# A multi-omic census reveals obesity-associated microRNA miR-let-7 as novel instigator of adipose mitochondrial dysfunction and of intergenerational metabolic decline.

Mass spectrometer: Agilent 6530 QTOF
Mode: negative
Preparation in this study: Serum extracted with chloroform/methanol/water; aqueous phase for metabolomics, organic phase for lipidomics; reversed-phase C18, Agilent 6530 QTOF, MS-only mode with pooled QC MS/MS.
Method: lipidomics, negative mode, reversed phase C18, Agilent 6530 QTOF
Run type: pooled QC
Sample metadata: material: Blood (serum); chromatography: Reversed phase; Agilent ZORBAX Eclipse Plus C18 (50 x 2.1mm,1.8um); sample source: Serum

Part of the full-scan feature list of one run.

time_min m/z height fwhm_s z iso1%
11.12 684.978 1.0e3 51 - -
11.13 983.005 9.4e2 26 1 42
11.13 134.046 9.3e2 17 - -
11.13 335.032 1.2e3 1 - -
11.13 466.308 1.1e3 7 - -
11.13 642.995 1.1e3 22 - -
11.13 155.029 9.2e2 3 - -
11.14 421.157 1.3e3 30 - -
11.14 467.305 1.0e3 6 - -
11.14 181.070 9.4e2 5 - -
11.14 389.291 9.2e2 16 - -
11.14 305.165 1.7e3 3 - -
11.15 613.004 1.5e3 144 - -
11.15 587.002 1.3e3 143 - -
11.15 531.003 9.9e2 7 - -
11.15 179.057 9.4e2 8 - -
11.15 288.016 1.2e3 4 - -
11.15 341.115 9.9e2 3 - -
11.15 279.232 1.9e3 31 - -
11.15 485.007 1.7e3 11 - -
11.15 422.137 1.3e3 3 - -
11.15 364.977 1.1e3 16 - -
11.15 225.020 1.0e3 2 - -
11.15 297.080 1.0e3 3 - -
11.15 375.177 9.4e2 7 - -
11.16 240.095 9.5e2 1 - -
11.16 217.121 1.3e3 5 - -
11.16 383.173 1.2e3 12 - -
11.16 389.030 1.1e3 14 - -
11.16 531.468 1.1e3 23 - -
11.17 422.131 1.5e3 5 - -
11.17 209.005 1.3e3 19 - -
11.17 240.977 1.0e3 5 - -
11.17 241.218 9.3e2 7 - -
11.17 785.008 1.4e3 27 - -
11.17 319.230 1.2e3 6 - -
11.17 309.175 1.8e3 30 - -
11.17 466.309 1.5e3 30 - -
11.17 955.026 1.0e3 36 - -
11.18 276.991 1.3e3 2 - -
11.18 223.182 1.3e3 6 - -
11.18 101.020 9.8e2 2 - -
11.18 253.032 1.1e3 10 - -
11.18 227.202 9.9e2 11 - -
11.19 363.250 1.0e3 8 - -
11.20 337.233 1.4e3 5 - -
11.20 449.004 1.2e3 12 - -
11.20 225.024 1.1e3 2 - -
11.20 365.027 9.6e2 2 - -
11.21 98.940 1.1e3 8 - -
11.21 423.136 9.7e2 6 - -
11.21 446.203 1.5e3 38 - -
11.21 325.184 1.3e3 18 - -
11.22 376.103 1.4e3 25 - -
11.22 311.167 1.4e3 17 - -
11.22 340.125 9.3e2 9 - -
11.22 695.012 9.2e2 4 - -
11.22 240.977 1.0e3 1 - -
11.22 256.236 1.8e3 14 - -
11.22 155.002 1.6e3 17 - -
11.22 100.999 1.0e3 13 - -
11.23 291.199 2.2e3 40 1 30
11.23 365.032 1.1e3 2 - -
11.24 121.031 1.5e3 52 - -
11.24 983.007 1.2e3 3 - -
11.24 397.227 1.0e3 12 - -
11.24 1647.981 1.0e3 7 - -
11.25 321.000 1.9e3 30 - -
11.25 269.091 1.7e3 3 - -
11.25 675.018 1.2e3 9 - -
11.25 731.013 1.1e3 39 - -
11.25 305.164 1.7e3 2 - -
11.25 341.110 1.2e3 12 - -
11.26 276.993 1.4e3 27 - -
11.26 113.072 1.3e3 13 - -
11.26 580.395 1.1e3 47 - -
11.26 387.184 1.2e3 1 - -
11.26 297.081 9.1e2 4 - -
11.27 240.096 9.5e2 5 - -
11.27 359.003 9.6e2 2 - -
11.27 703.004 1.9e3 244 - -
11.27 288.025 1.4e3 4 - -
11.27 337.233 1.2e3 3 - -
11.27 593.020 1.1e3 30 - -
11.28 240.981 1.1e3 3 - -
11.28 319.230 1.3e3 12 - -
11.28 358.996 1.2e3 5 - -
11.28 225.023 9.9e2 3 - -
11.29 527.445 1.2e3 40 - -
11.29 956.976 9.2e2 3 - -
11.29 311.169 1.4e3 22 1 32
11.29 374.994 1.3e3 17 - -
11.30 567.009 1.5e3 57 - -
11.30 59.098 1.4e3 3 - -
11.30 467.308 1.1e3 4 - -
11.30 155.029 9.8e2 5 - -
11.30 356.968 9.0e2 6 - -
11.31 337.229 1.4e3 7 - -
11.31 223.182 1.2e3 2 - -
11.31 225.019 1.0e3 3 - -
11.31 473.399 1.9e3 44 - -
11.31 134.047 1.3e3 17 - -
11.32 447.030 1.3e3 4 - -
11.32 504.999 1.1e3 33 - -
11.32 219.003 9.9e2 4 - -
11.32 269.089 1.8e3 10 - -
11.32 282.252 1.4e3 20 - -
11.32 983.002 1.0e3 10 - -
11.32 611.309 1.0e3 26 - -
11.32 256.237 1.2e3 8 - -
11.32 341.107 1.1e3 3 - -
11.33 203.030 1.0e3 8 - -
11.34 335.034 1.3e3 20 - -
11.34 307.028 1.2e3 19 - -
11.34 464.015 1.9e3 55 - -
11.34 785.012 1.5e3 4 - -
11.34 339.200 1.0e3 3 - -
11.34 359.001 1.3e3 2 - -
11.34 560.990 9.6e2 11 - -
11.34 441.255 9.1e2 20 - -
11.35 1034.329 1.0e3 1 - -
11.35 383.174 1.3e3 9 - -
11.35 961.040 9.4e2 19 - -
11.36 441.002 9.2e2 3 - -
11.36 710.024 1.4e3 36 - -
11.37 833.010 1.0e3 52 - -
11.37 223.140 2.1e3 19 - -
11.37 59.099 1.3e3 2 - -
11.38 305.165 1.8e3 2 - -
11.38 223.182 1.3e3 3 - -
11.38 159.076 1.2e3 2 - -
11.38 374.992 1.2e3 1 - -
11.38 325.183 1.1e3 12 - -
11.38 531.007 9.9e2 12 - -
11.38 283.033 1.6e3 4 - -
11.38 389.026 1.2e3 3 - -
11.38 605.008 1.1e3 3 - -
11.39 365.033 1.4e3 6 - -
11.39 522.999 9.2e2 6 - -
11.39 775.611 1.1e3 31 - -
11.40 198.976 9.8e2 16 - -
11.40 276.994 1.3e3 9 - -
11.40 675.023 1.2e3 25 - -
11.40 101.003 1.1e3 3 - -
11.40 440.995 9.9e2 5 - -
11.40 389.290 9.2e2 7 - -
11.41 785.007 1.5e3 23 1 48
11.41 287.994 1.5e3 3 - -
11.41 113.072 1.4e3 3 - -
11.41 400.147 1.2e3 21 - -
11.41 225.020 9.8e2 3 - -
11.41 467.306 1.1e3 12 - -
11.41 531.004 9.6e2 4 - -
11.42 283.029 1.6e3 5 - -
11.42 365.027 1.3e3 7 - -
11.42 417.036 1.3e3 54 - -
11.43 98.940 1.1e3 24 - -
11.43 422.132 1.4e3 20 - -
11.43 240.097 9.9e2 9 - -
11.43 642.994 9.7e2 23 - -
11.44 305.165 1.6e3 2 - -
11.44 240.977 9.7e2 2 - -
11.44 101.018 9.4e2 7 - -
11.44 352.211 9.3e2 3 - -
11.44 364.978 1.2e3 8 - -
11.44 155.001 1.5e3 3 - -
11.44 613.005 1.4e3 35 - -
11.44 288.027 1.2e3 1 - -
11.44 358.994 9.5e2 1 - -
11.45 447.024 1.1e3 2 - -
11.45 59.099 1.2e3 1 - -
11.45 449.005 1.1e3 11 - -
11.45 238.996 9.7e2 5 - -
11.45 472.003 9.3e2 14 - -
11.46 374.995 1.2e3 7 - -
11.46 253.032 1.0e3 11 - -
11.46 520.968 1.1e3 5 - -
11.47 447.029 1.5e3 3 - -
11.47 203.029 1.0e3 6 - -
11.47 602.968 1.0e3 2 - -
11.48 287.993 1.3e3 1 - -
11.48 389.289 9.5e2 5 - -
11.48 240.097 1.1e3 4 - -
11.48 256.235 1.0e3 1 - -
11.49 305.164 1.7e3 3 - -
11.49 383.173 1.3e3 15 - -
11.49 499.037 1.0e3 29 - -
11.49 724.997 9.4e2 16 - -
11.49 359.000 1.1e3 4 - -
11.49 225.994 9.7e2 23 - -
11.50 319.231 1.2e3 14 - -
11.50 469.207 1.0e3 1 - -
11.50 487.305 9.0e2 12 - -
11.51 283.032 1.7e3 10 - -
11.51 59.099 1.2e3 2 - -
11.51 374.992 1.2e3 3 - -
11.51 684.976 1.0e3 15 - -
11.51 155.000 1.4e3 2 - -
11.51 276.991 1.3e3 13 - -
11.51 337.228 9.3e2 11 - -
